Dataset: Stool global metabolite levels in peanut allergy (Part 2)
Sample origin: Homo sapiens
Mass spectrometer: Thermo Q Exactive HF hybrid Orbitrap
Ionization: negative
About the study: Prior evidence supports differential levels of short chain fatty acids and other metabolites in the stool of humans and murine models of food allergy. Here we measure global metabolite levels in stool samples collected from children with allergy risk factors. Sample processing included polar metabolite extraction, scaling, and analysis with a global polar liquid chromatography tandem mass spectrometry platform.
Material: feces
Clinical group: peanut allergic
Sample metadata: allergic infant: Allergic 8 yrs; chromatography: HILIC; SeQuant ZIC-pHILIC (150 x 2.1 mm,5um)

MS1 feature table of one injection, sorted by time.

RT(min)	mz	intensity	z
6.15	155.0708	6.8e4	-
6.15	206.1237	6.4e4	-
6.15	151.7548	6.3e4	-
6.15	115.0392	5.8e4	-
6.15	116.0707	5.5e4	-
6.15	174.4302	4.7e4	-
6.15	170.0819	4.6e4	-
6.15	161.0987	4.3e4	-
6.18	233.0122	2.0e5	-
6.18	145.7513	1.8e5	-
6.18	267.0735	1.4e5	-
6.18	263.0771	1.0e5	-
6.18	143.1072	9.7e4	-
6.18	130.0867	8.5e4	-
6.18	129.0550	8.2e4	-
6.18	209.0928	8.0e4	-
6.18	243.0508	7.5e4	-
6.18	136.0808	5.8e4	-
6.18	137.0791	5.2e4	-
6.18	172.0609	5.0e4	-
6.20	239.1036	1.5e5	-
6.20	174.0788	1.4e5	2
6.20	240.1364	1.0e5	-
6.20	132.0741	9.2e4	-
6.20	245.1392	8.3e4	-
6.20	148.0809	8.0e4	-
6.20	231.1310	7.0e4	-
6.20	241.6459	6.5e4	-
6.20	349.0772	6.0e4	-
6.20	212.1401	5.6e4	-
6.20	88.0475	5.1e4	-
6.20	312.1926	4.5e4	-
6.20	163.0605	4.5e4	-
6.22	135.0733	8.7e4	-
6.22	155.0014	6.9e4	-
6.22	149.0462	6.9e4	-
6.22	189.0761	6.8e4	-
6.22	154.4231	6.3e4	-
6.22	297.1707	5.7e4	-
6.22	142.0810	4.9e4	-
